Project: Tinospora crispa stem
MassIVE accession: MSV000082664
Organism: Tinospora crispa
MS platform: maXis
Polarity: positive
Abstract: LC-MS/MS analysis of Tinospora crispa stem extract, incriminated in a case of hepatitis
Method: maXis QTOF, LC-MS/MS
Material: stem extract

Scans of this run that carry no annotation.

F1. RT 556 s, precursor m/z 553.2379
VERY STRONG: 205.086	295.135
STRONG: 159.078	323.126	243.098	269.117	341.145	267.145	206.085	277.124	227.108	342.140	268.142	327.161	259.129	295.189	313.151	133.102	251.140
MEDIUM: 357.970	420.737	185.109	187.073	249.132	296.133	278.127	324.133	131.090

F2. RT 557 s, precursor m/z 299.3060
VERY STRONG: 103.075
STRONG: 107.086	97.065
MEDIUM: 117.089	125.095	95.083	93.068	90.108	273.221	170.869	286.116	131.003	114.092	97.098	215.100	266.059	159.137	113.983	168.938	220.987	109.102	120.996	132.959	137.072	165.006	174.052	156.887	229.216

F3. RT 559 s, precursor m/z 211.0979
VERY STRONG: 130.943
STRONG: 96.937	105.934	128.949	118.059	96.961	147.048	105.068	101.939	178.054	152.947	166.953
MEDIUM: 98.973	120.951	106.041	132.057	155.893	160.065	126.972	160.910	130.981	103.053	122.951	176.938	135.040	168.925	169.924	93.973

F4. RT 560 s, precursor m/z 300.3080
VERY STRONG: 103.074	117.090
STRONG: 97.101	97.065
MEDIUM: 142.078	91.055	100.915	136.119	95.088	125.025	183.910	182.965	121.102	135.082	221.958	89.057	93.070	167.914	148.899	151.870	113.094	117.032	143.002	132.884	135.872	200.960	140.039	171.030

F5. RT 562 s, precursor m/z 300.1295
VERY STRONG: 121.063	163.038
STRONG: 103.075	135.044	117.088	107.085
MEDIUM: 121.100	89.040	187.148	168.978	109.106	111.082	185.030	145.125	114.953	220.891	118.093	116.062	206.958	163.074	288.138	105.066	201.864	154.015	158.919	164.150	230.121	234.955

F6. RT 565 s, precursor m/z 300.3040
VERY STRONG: 103.075
STRONG: 125.096	166.945	117.090
MEDIUM: 95.084	135.116	107.085	97.070	121.104	153.004	119.095	158.932	111.080	280.094	123.117	163.148	109.102	148.106	233.009	202.062	153.128	143.085	176.938	139.113	154.942	185.924	208.911	144.867

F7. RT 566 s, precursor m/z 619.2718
VERY STRONG: 407.170
STRONG: 375.145	393.156
MEDIUM: 241.123	389.162	329.139	409.174	394.156	439.203	311.125	408.175	260.870	403.127	259.131	159.117	393.302	266.767	465.055	353.410	458.231	445.773	470.737	428.860	270.858	500.919	399.137	466.761	311.007

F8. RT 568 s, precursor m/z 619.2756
VERY STRONG: 375.144	407.168	376.151	393.154
STRONG: 311.126	425.180
MEDIUM: 283.131	293.143	431.454	394.155	375.179	185.090	318.729	343.921	408.121	167.071	353.133	377.146	424.037	351.117	403.197	408.180	481.767	321.278	345.160	357.139	398.770	439.192

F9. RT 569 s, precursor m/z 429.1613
VERY STRONG: 232.071
STRONG: 233.075
MEDIUM: 145.105	247.906	109.101	216.052	355.180	313.207	326.033	237.145	115.058	129.004	149.059	172.098	130.985	355.429	224.962	293.042	316.129	177.953	264.973	383.015	170.002	186.840	233.126	257.823	191.071	294.182

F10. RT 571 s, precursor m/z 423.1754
VERY STRONG: 401.261	183.079	101.991	282.124	281.129	327.051	330.836
STRONG: 165.069	143.076	188.032	270.884	154.007	259.134	256.796	313.205	237.070	127.974	133.984	100.990	157.067	231.931	351.184	327.124	113.975	147.997	231.053	288.892	307.162

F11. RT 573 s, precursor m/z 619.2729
VERY STRONG: 407.169	375.143
STRONG: 403.173	393.155	283.132
MEDIUM: 376.145	361.169	343.155	408.175	255.137	540.003	440.197	394.160	377.150	421.185	409.173	325.146	389.166	311.125	520.790	284.133	315.120	339.122	439.190	455.999	265.120	537.267	181.099

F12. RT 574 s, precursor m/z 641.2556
VERY STRONG: 609.219	549.192
STRONG: 551.214	610.218	310.163	595.510	639.219	384.741	565.243	337.901	544.849	371.144	545.026
MEDIUM: 567.227	479.832	580.029	482.830	538.774	552.217	210.147	373.032	403.695	486.898	492.818	265.118	301.854	306.762	377.812

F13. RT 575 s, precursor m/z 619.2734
VERY STRONG: 407.169	375.144
STRONG: 393.156	283.132
MEDIUM: 408.177	357.125	361.159	455.694	375.178	393.873	422.188	540.016	299.129	389.157	421.188	285.947	411.160	366.134	394.160	454.710	507.698	263.842	343.176	403.148	352.180	186.100	376.142	427.895

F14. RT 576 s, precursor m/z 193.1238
VERY STRONG: 107.049
STRONG: 96.097
MEDIUM: 128.930	108.951	92.900	134.096	114.956	154.941	107.979	114.986	119.084	173.049	138.971	93.069	133.905	121.062	130.922	168.926	178.164	123.054	113.961	125.955
WEAK: 177.918	178.222	157.004

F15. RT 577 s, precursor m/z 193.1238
VERY STRONG: 107.049
STRONG: 135.042	101.940	121.943	113.939	118.079	128.084	138.962	184.116	105.071	150.967
MEDIUM: 100.932	105.934	152.953	179.030	107.083	128.950	131.085	126.985	108.052	107.955	149.960	106.885	129.886	135.013	144.081

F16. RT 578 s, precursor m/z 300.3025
VERY STRONG: 103.074
STRONG: 91.054	117.092	95.084
MEDIUM: 102.947	159.944	150.136	160.960	246.918	148.017	188.912	292.872	121.101	156.890	281.181	109.099	212.937	300.302	232.856	244.848	126.102	173.154	186.869	166.943	204.936	216.994	241.024	279.182

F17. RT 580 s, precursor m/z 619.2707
VERY STRONG: 375.143	407.171	393.156
STRONG: 389.155	376.149
MEDIUM: 439.199	411.161	287.126	408.173	319.156	540.010	377.155	409.174	403.182	301.145	333.169	403.467	329.946	267.138	289.146	357.136	361.165	311.130	368.713	476.862	299.170	422.185	361.927

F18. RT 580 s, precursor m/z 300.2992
VERY STRONG: 103.074
STRONG: 121.102	95.084
MEDIUM: 117.091	125.095	118.091	183.036	107.085	135.115	142.897	216.860	164.951	194.906	233.893	146.097	193.892	98.059	111.087	149.135	185.911	190.890	259.010	209.014	148.934	223.986	119.958	123.126	155.990

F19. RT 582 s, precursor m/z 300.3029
VERY STRONG: 103.076	117.092	97.064	104.079
STRONG: 135.116	107.085	166.946	137.944	164.151	149.128	287.892	121.097	144.976
MEDIUM: 145.120	222.947	215.091	250.944	122.105	175.070	95.084	97.102	107.929	148.061	109.102	112.991	186.934	204.810	241.924

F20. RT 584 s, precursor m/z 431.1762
VERY STRONG: 234.084
STRONG: 189.050	164.943
MEDIUM: 215.919	221.022	375.794	184.831	266.858	280.879	330.850	163.987	228.949	284.857	315.079	401.086	105.937	184.017	376.937	394.755	270.890	260.142	241.958	298.372	337.826	393.303	230.887	429.378	211.071

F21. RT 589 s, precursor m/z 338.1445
VERY STRONG: 323.118	322.107	117.091	299.294
STRONG: 338.143	294.115	103.077	153.128	236.080	279.090	125.133	131.956	331.217	101.965	202.919	132.114	163.147	208.105	141.020	212.945	281.038	140.898	295.104	300.075
MEDIUM: 174.987	317.198	293.105	209.863

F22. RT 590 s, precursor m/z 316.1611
VERY STRONG: 121.065	137.059
MEDIUM: 138.063	91.053	103.053	138.091
WEAK: 118.084	122.071	99.044	134.966	226.903	98.104	123.039	268.859	271.028	257.112

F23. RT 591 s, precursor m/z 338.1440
VERY STRONG: 307.078	322.107	109.100	299.295	294.109	306.110
STRONG: 323.110	308.088	97.101	324.115	144.983	295.122	265.077	108.081	95.086	202.879	137.961	157.065	240.874
MEDIUM: 111.079	145.984	173.151	181.146	203.987	196.063	220.809	121.100	256.879

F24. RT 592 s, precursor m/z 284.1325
VERY STRONG: 147.046
STRONG: 119.047	103.055
MEDIUM: 121.064	260.029	238.856	129.023	230.079	262.801	185.878	208.907	159.032	123.114	148.046	160.987	186.972	179.037	125.064	268.105	135.003	193.963	165.041	242.888	145.916	144.962	221.124	186.920	245.963

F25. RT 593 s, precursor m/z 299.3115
VERY STRONG: 131.106	117.091	109.102
STRONG: 103.077	126.025	95.083	139.112	282.180	202.972	121.101	192.950	94.073	175.028	146.967
MEDIUM: 160.106	256.071	138.102	164.152	227.944	167.035	259.148	264.007	93.074	104.079	158.924	98.068	149.132	184.955

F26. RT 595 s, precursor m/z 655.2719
VERY STRONG: 475.192
STRONG: 385.161	476.200
MEDIUM: 493.211

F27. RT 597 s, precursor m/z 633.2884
VERY STRONG: 407.171	375.143
STRONG: 393.154	389.160	408.173
MEDIUM: 421.186	376.147	343.154	311.128	361.164	307.153	329.138	394.159	283.133	357.135	403.175	453.211	390.163	347.149	409.176	339.121	269.118
WEAK: 371.148	231.102	301.142	319.152	315.161	325.143

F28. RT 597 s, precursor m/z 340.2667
VERY STRONG: 100.112	182.154
STRONG: 209.165
MEDIUM: 111.043	210.149	213.177	199.180	141.115	227.175	326.278	183.156	128.070	226.192	164.144	322.107	114.092	308.231	100.075	211.152	101.117	294.113	126.091	110.059	244.203
WEAK: 117.138	166.158	140.071	228.178

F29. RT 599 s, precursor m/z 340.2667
VERY STRONG: 322.107	323.113
STRONG: 294.112	308.091	338.138	280.097
MEDIUM: 306.111	100.112	279.089	295.114	324.116	182.156	307.081	291.087	299.294	141.114	277.108	320.094	210.149	265.073	250.086	262.089	126.090
WEAK: 117.090	263.091	309.094	225.160	209.168

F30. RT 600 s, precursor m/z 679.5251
VERY STRONG: 661.498
STRONG: 453.361	662.507	335.237	581.983	392.790	111.094	140.069	309.263	336.228	383.294	401.119	512.941
MEDIUM: 662.741	477.764	430.826	479.923	386.195	419.148	449.966	290.895	591.695	307.259	359.807	485.049	241.854	407.170	472.350

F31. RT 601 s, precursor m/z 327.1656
VERY STRONG: 137.060
MEDIUM: 163.076	131.050	103.054	122.035	133.064	105.070	135.080	138.063	151.076	245.098
WEAK: 145.062	235.111	175.075	115.053	132.054	143.083	157.065	263.106	188.080	94.040	189.092	134.079	146.073	164.078	194.076	129.069	117.071

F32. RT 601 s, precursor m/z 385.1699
VERY STRONG: 137.060
MEDIUM: 163.077	135.080	131.047	138.066	133.066	122.033	186.927
WEAK: 151.077	203.071	296.969	355.181	103.052	278.865	253.862	201.092	326.157	340.096	143.083	196.037	297.051	175.075	209.061	225.092	334.070	113.959	121.066	275.073

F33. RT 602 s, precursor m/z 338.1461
VERY STRONG: 322.108	323.113
STRONG: 294.112	279.088	309.091	280.095
MEDIUM: 295.113	135.114	182.154	299.299	265.076	306.115	308.092	324.122	307.109	307.083	103.075	277.110	281.095	296.117	325.123	100.111	137.062	232.929	283.011	97.100	111.079	126.101

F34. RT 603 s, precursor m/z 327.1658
VERY STRONG: 137.059
STRONG: 163.076
MEDIUM: 131.049	133.064	103.054	135.080	138.062	122.036	145.065	105.069	151.075	235.111
WEAK: 134.066	157.065	203.105	152.078	175.076	94.040	132.053	164.079	119.086	143.049	187.077	119.049	189.090	117.069	121.065	231.078

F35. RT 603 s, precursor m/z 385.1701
VERY STRONG: 229.086	137.059	157.100	185.097	142.077
STRONG: 201.092	143.084	263.107	141.071
MEDIUM: 296.137	131.046	158.104	145.065	230.090	163.075	169.100	103.053	129.067	257.123	211.109	241.083	294.802	93.072	168.869	222.895	128.061	237.149	299.984

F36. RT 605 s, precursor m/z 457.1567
VERY STRONG: 443.256	231.038	272.898	314.100	255.212	275.919	331.882	167.063	265.074	422.131	210.150	279.029	140.975	298.998	335.009	356.348	191.970	359.225	250.028	276.287	303.033	387.102	226.817	241.112	289.077	297.821	348.190	350.907

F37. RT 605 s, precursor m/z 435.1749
VERY STRONG: 181.049
STRONG: 233.083	167.071
MEDIUM: 107.048	187.076	153.053	201.057	182.053	145.063	168.073	307.102	417.155	173.058	351.083	121.064	355.123	263.088	279.100	208.067	221.080	218.091	353.103	291.065	309.086	159.094	350.718
WEAK: 328.073	343.082

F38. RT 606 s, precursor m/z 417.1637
VERY STRONG: 167.069
STRONG: 181.053	207.096	221.842	343.013	158.979	205.085	161.003	299.060	318.824	312.046	123.048	231.077	367.067	159.081	265.139
MEDIUM: 320.827	313.203	167.983	265.183	324.817	216.860	258.869	320.114	163.015	259.062	303.198	338.136

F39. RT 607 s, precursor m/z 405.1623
VERY STRONG: 157.101	229.086	185.096	181.049
STRONG: 235.114	373.132	374.135	159.117	243.102	153.055	155.081	387.150	291.106	320.092	195.115	223.108	233.080	295.134	391.139	281.118	358.765
MEDIUM: 181.100	204.075	183.082	201.091	249.045	175.077	219.073

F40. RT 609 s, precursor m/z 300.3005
VERY STRONG: 117.091	107.085
STRONG: 103.075	97.100	95.086	121.103	166.946	135.909	159.136
MEDIUM: 123.044	148.063	132.953	209.086	184.957	235.838	139.113	183.026	132.109	135.115	151.905	98.067	167.062	217.002	261.152	111.080	180.980	109.065	109.098

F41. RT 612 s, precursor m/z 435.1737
VERY STRONG: 181.050
STRONG: 167.070	233.080
MEDIUM: 201.054	295.100	355.119	153.054	182.050	175.074	202.063	206.057	123.042	159.083	161.060	187.076	185.060	245.082	381.142	345.124	168.073	278.087	279.103	324.089	369.130	356.129	394.312	162.066	251.112

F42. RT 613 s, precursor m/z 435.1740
VERY STRONG: 181.050
STRONG: 233.082
MEDIUM: 167.071	187.076	221.083	293.079	173.058	201.054	153.052	183.061	265.046	355.114	179.068	417.155	120.021	227.857	247.075	263.096	402.120	99.041	169.065	194.121	149.062	182.053	182.939	205.050	249.086	264.073

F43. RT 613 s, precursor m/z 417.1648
VERY STRONG: 167.072	149.023
STRONG: 279.841	258.899	279.159	331.027	123.039	219.175	351.880	247.170	185.096	199.929	280.071	158.929	245.118	320.806	321.208	373.121	127.053	185.978	301.852	199.979	256.934	270.050	331.214	293.977	129.020	156.889

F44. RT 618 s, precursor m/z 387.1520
VERY STRONG: 370.094	352.083
STRONG: 142.077	325.039	238.047	209.095	217.004	306.846	370.039	189.084	218.998	307.984	326.031	342.134	219.994	371.089	156.089	223.108
MEDIUM: 340.867	235.116	249.086	318.902	192.066	235.957	238.098	373.079	129.054	313.139

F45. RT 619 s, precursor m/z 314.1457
VERY STRONG: 145.028	121.064	177.054
STRONG: 117.033
MEDIUM: 103.054	149.059	146.032	178.057	122.068	91.054
WEAK: 93.070	118.036	134.036	89.038

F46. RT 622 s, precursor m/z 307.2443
VERY STRONG: 290.209
STRONG: 262.215	185.103
MEDIUM: 183.985	198.898	179.114	148.979	223.041	263.939	265.997	263.900	180.984	233.113	151.863	176.931	202.882	228.947	245.903	144.996	156.909	242.887	253.928	148.934	248.196	200.895	213.090	119.940	188.888

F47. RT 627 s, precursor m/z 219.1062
VERY STRONG: 115.054	128.062	129.069
STRONG: 174.066	131.050	141.069	186.068	145.066	158.072
MEDIUM: 144.056	157.064	131.085	130.077	189.089	127.055	116.061	146.071	166.946	91.053	170.074	173.059	119.085	142.075	159.045	187.071	182.918	171.099	103.053

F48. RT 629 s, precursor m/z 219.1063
VERY STRONG: 145.063	158.072	115.053
STRONG: 129.070	174.069	128.061	175.074	131.050	157.066
MEDIUM: 127.054	141.068	189.090	97.964	154.942	94.939	134.035	155.059	159.077	133.060	138.063	143.042	171.052	117.067	132.053	160.054	188.082	130.077	142.071

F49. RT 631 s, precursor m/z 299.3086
VERY STRONG: 103.075
STRONG: 135.119	95.086	194.937	93.071	117.092	97.065	107.085	121.100	184.957
MEDIUM: 136.121	156.938	148.936	173.964	177.947	160.980	173.883	182.992	96.937	109.102	153.096	166.949	208.891	215.199	222.869	249.841	225.062	123.077

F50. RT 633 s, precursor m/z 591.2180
VERY STRONG: 499.668	370.205	421.090	156.943	241.019	263.976	386.829	427.655	279.937	348.069	440.904	342.834	336.937	337.002	413.153	370.094	425.842	191.105	268.101	401.253	418.859	226.964	258.752	371.939	413.314	279.878	343.424	347.842

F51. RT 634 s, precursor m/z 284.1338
VERY STRONG: 121.064	119.049	147.045
STRONG: 103.055	91.055
MEDIUM: 177.936	148.048	168.919	141.023	274.911	162.965	140.974	93.070	167.036	184.832	200.892	114.950	115.008	173.046	186.830	195.113	135.115	152.888	166.949	120.997	121.118	176.895	179.084
